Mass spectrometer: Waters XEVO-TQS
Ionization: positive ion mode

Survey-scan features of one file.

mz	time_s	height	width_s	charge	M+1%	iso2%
81.939	323	3.3e6	11	-	-	-
160.601	323	3.1e6	13	-	-	-
123.350	323	2.8e6	15	-	-	-
192.859	324	3.3e6	32	-	-	-
180.890	324	3.0e6	14	-	-	-
80.978	324	2.8e6	5	-	-	-
88.979	325	2.5e6	5	-	-	-
85.651	325	2.3e6	8	-	-	-
278.370	326	3.6e6	32	-	-	-
173.786	326	2.7e6	15	-	-	-
304.996	326	2.7e6	13	-	-	-
80.530	326	2.2e6	10	-	-	-
173.978	326	2.2e6	9	-	-	-
82.067	326	2.1e6	6	-	-	-
347.304	327	7.3e6	20	-	-	-
348.776	327	4.6e6	37	-	-	-
83.219	327	3.5e6	8	-	-	-
349.160	327	3.3e6	29	-	-	-
174.618	327	2.9e6	14	-	-	-
369.642	327	2.7e6	9	-	-	-
349.224	327	2.4e6	6	-	-	-
136.343	328	7.4e6	20	-	-	-
348.392	328	5.4e6	21	-	-	-
348.584	328	4.7e6	24	-	-	-
348.712	328	4.5e6	31	-	-	-
104.020	328	3.4e6	25	-	-	-
83.283	328	3.2e6	20	-	-	-
119.254	328	2.9e6	12	-	-	-
136.407	329	5.6e6	13	-	-	-
135.383	329	4.8e6	15	-	-	-
349.032	329	4.4e6	31	-	-	-
348.456	329	4.2e6	24	-	-	-
348.648	329	4.1e6	31	-	-	-
57.681	329	4.0e6	18	-	-	-
164.761	329	3.8e6	59	-	-	-
164.889	329	3.6e6	46	-	-	-
165.017	329	3.2e6	24	-	-	-
58.257	329	3.2e6	13	-	-	-
99.092	329	3.0e6	11	-	-	-
109.589	329	2.8e6	8	-	-	-
118.678	329	2.4e6	9	-	-	-
348.968	330	4.1e6	40	-	-	-
174.042	330	3.1e6	10	-	-	-
370.090	330	2.9e6	14	-	-	-
67.985	330	2.8e6	14	-	-	-
348.904	331	4.1e6	29	-	-	-
369.898	331	3.1e6	13	-	-	-
165.209	331	2.9e6	20	-	-	-
142.679	331	2.9e6	6	-	-	-
348.328	332	7.6e6	20	-	-	-
348.520	332	4.9e6	17	-	-	-
165.145	332	3.5e6	13	-	-	-
67.921	332	3.1e6	32	-	-	-
68.049	332	3.1e6	14	-	-	-
103.956	332	3.0e6	9	-	-	-
174.810	332	3.0e6	8	-	-	-
56.144	333	5.7e6	187	-	-	-
119.062	333	3.4e6	10	-	-	-
174.682	333	2.8e6	7	-	-	-
68.177	333	2.7e6	8	-	-	-
164.825	334	4.1e6	47	-	-	-
83.923	334	3.4e6	10	-	-	-
97.620	334	3.1e6	12	-	-	-
406.125	334	2.7e6	8	-	-	-
405.868	335	4.0e6	12	-	-	-
85.971	335	2.6e6	7	-	-	-
369.706	335	2.1e6	4	-	-	-
137.943	336	4.6e6	74	-	-	-
97.812	336	4.5e6	41	-	-	-
405.997	336	4.4e6	12	-	-	-
123.542	336	4.3e6	9	-	-	-
110.293	336	3.7e6	38	-	-	-
98.260	336	3.2e6	15	-	-	-
82.515	336	3.0e6	14	-	-	-
58.193	336	2.8e6	8	-	-	-
279.458	336	2.4e6	4	-	-	-
364.713	336	2.3e6	5	-	-	-
175.258	337	3.6e6	8	-	-	-
279.650	337	3.5e6	16	-	-	-
164.953	337	3.5e6	29	-	-	-
369.962	337	3.3e6	13	-	-	-
97.684	337	3.3e6	31	-	-	-
137.495	337	3.0e6	20	-	-	-
151.192	337	2.9e6	11	-	-	-
109.333	338	5.9e6	77	-	-	-
121.750	338	3.5e6	40	-	-	-
178.778	338	3.0e6	10	-	-	-
164.569	338	2.9e6	14	-	-	-
149.080	338	2.4e6	19	-	-	-
405.932	339	4.1e6	10	-	-	-
406.189	339	3.9e6	11	-	-	-
193.051	339	3.7e6	15	-	-	-
95.700	339	3.6e6	19	-	-	-
406.060	339	3.4e6	11	-	-	-
193.243	339	3.4e6	13	-	-	-
94.612	339	2.9e6	9	-	-	-
67.857	339	2.8e6	9	-	-	-
83.859	339	2.2e6	6	-	-	-
138.071	340	5.2e6	70	-	-	-
165.081	340	3.6e6	25	-	-	-
